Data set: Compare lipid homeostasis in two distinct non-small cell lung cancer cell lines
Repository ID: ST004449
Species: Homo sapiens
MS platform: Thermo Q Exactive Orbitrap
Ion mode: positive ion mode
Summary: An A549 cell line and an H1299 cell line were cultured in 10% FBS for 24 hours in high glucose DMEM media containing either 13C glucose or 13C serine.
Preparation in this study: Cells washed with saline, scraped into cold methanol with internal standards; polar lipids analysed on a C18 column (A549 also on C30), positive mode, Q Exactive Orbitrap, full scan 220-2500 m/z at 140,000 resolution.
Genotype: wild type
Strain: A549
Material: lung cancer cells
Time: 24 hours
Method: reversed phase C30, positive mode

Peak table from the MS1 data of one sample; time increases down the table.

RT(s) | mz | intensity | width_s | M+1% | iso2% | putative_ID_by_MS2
1085 | 716.5586 | 3.9e6 | 16 | 51 | - |
1085 | 674.5119 | 2.1e6 | 8 | 45 | 13 |
1085 | 724.5277 | 7.6e7 | 8 | 45 | 15 | C41H75NO7P+
1085 | 727.5375 | 3.1e7 | 8 | 42 | 17 |
1085 | 735.5641 | 8.3e6 | 8 | 42 | 77 |
1085 | 733.5570 | 6.1e6 | 8 | - | - |
1085 | 739.5769 | 3.8e6 | 8 | - | - |
1085 | 731.5506 | 3.4e6 | 7 | - | - |
1085 | 821.6385 | 1.9e6 | 9 | 66 | 93 |
1085 | 825.6504 | 1.4e6 | 9 | 39 | 33 |
1085 | 746.5131 | 1.3e6 | 9 | 50 | - |
1088 | 758.7129 | 3.3e7 | 8 | 55 | 14 |
1088 | 750.5432 | 2.1e7 | 8 | 51 | 19 | C43H77NO7P+
1088 | 753.5532 | 1.0e7 | 8 | 35 | 19 |
1088 | 768.5888 | 7.6e6 | 9 | 48 | 16 | PC O-36:4, C44H82NO7P [M+H]+
1088 | 771.5990 | 4.5e6 | 8 | - | - |
1088 | 797.6174 | 2.8e6 | 11 | - | - |
1088 | 742.5741 | 2.2e6 | 10 | - | - |
1088 | 695.6439 | 1.9e6 | 8 | 57 | - |
1089 | 713.6553 | 3.8e7 | 8 | 52 | 13 | C46H85N2O3+
1089 | 794.6051 | 6.1e6 | 10 | 53 | 20 | PC O-38:5, C46H84NO7P [M+H]+
1089 | 744.5907 | 2.0e6 | 10 | - | - |
1089 | 772.7285 | 1.8e6 | 7 | 47 | - |
1090 | 839.6246 | 2.6e6 | 13 | - | - |
1090 | 693.6865 | 1.2e7 | 9 | 51 | 12 | C44H89N2O3+
1090 | 684.2031 | 2.8e6 | 5 | 57 | 42 |
1091 | 983.8749 | 3.3e8 | 8 | 69 | 24 |
1091 | 1028.9328 | 1.2e8 | 8 | 72 | 26 |
1091 | 1005.8566 | 9.1e6 | 6 | 82 | 30 |
1091 | 1042.9490 | 6.5e6 | 9 | 66 | 25 |
1091 | 1014.9173 | 6.2e6 | 8 | 72 | 25 |
1091 | 1021.8306 | 3.8e6 | 6 | 61 | 27 |
1091 | 1027.9143 | 2.1e6 | 8 | - | - |
1091 | 1056.9642 | 1.6e6 | 8 | 73 | 26 |
1092 | 1008.9642 | 3.8e6 | 7 | 70 | 26 |
1092 | 384.3256 | 1.9e6 | 16 | 32 | - |
1092 | 840.6283 | 1.5e6 | 13 | - | - |
1092 | 965.8645 | 1.4e6 | 9 | 67 | - |
1093 | 963.9065 | 6.8e7 | 8 | 65 | 23 |
1093 | 669.3339 | 2.0e6 | 6 | 38 | - |
